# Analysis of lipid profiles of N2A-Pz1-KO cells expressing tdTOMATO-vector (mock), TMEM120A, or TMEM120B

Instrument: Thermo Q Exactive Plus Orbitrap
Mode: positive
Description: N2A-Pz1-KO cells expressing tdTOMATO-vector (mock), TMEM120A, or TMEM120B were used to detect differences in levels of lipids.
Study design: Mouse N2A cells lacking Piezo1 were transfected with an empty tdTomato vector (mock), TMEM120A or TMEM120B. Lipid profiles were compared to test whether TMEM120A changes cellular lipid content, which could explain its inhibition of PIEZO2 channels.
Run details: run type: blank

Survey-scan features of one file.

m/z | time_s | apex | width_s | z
366.1387 | 918 | 1.3e4 | 8 | -
615.5754 | 918 | 1.4e4 | 6 | -
493.5337 | 918 | 1.4e4 | 3 | -
573.5279 | 919 | 1.6e4 | 10 | -
754.7271 | 919 | 1.5e4 | 4 | -
367.3354 | 919 | 1.4e4 | 30 | -
902.3938 | 919 | 1.4e4 | 5 | -
315.2525 | 919 | 1.4e4 | 8 | -
508.0036 | 919 | 1.3e4 | 7 | -
666.6741 | 919 | 1.6e4 | 13 | -
392.2636 | 919 | 1.6e4 | 5 | -
327.0775 | 919 | 1.5e4 | 6 | -
473.3766 | 919 | 1.3e4 | 10 | -
680.6902 | 920 | 2.5e4 | 18 | -
360.1496 | 920 | 1.4e4 | 11 | -
686.6191 | 921 | 2.6e4 | 9 | -
689.5679 | 921 | 3.0e4 | 14 | 1
318.1907 | 921 | 1.8e4 | 207 | -
514.3370 | 921 | 1.8e4 | 157 | -
407.0089 | 921 | 1.8e4 | 20 | -
668.6910 | 921 | 1.5e4 | 20 | -
413.3620 | 921 | 1.4e4 | 10 | -
571.5780 | 921 | 1.4e4 | 9 | -
622.9744 | 922 | 5.0e4 | 511 | -
585.5642 | 922 | 1.7e4 | 6 | -
349.1347 | 922 | 1.3e4 | 18 | -
682.7427 | 922 | 3.9e4 | 13 | -
552.6073 | 922 | 3.1e4 | 18 | -
768.7066 | 922 | 2.6e4 | 11 | -
725.7201 | 922 | 1.7e4 | 10 | -
562.9931 | 922 | 1.6e4 | 116 | -
840.7272 | 922 | 1.5e4 | 10 | -
340.2687 | 922 | 1.4e4 | 8 | -
598.5760 | 922 | 1.3e4 | 13 | -
367.1899 | 923 | 2.3e4 | 143 | -
668.7273 | 923 | 2.1e4 | 12 | -
482.4926 | 923 | 1.4e4 | 8 | -
535.5441 | 923 | 1.4e4 | 5 | -
358.2405 | 923 | 1.3e4 | 5 | -
754.6909 | 923 | 2.1e4 | 17 | -
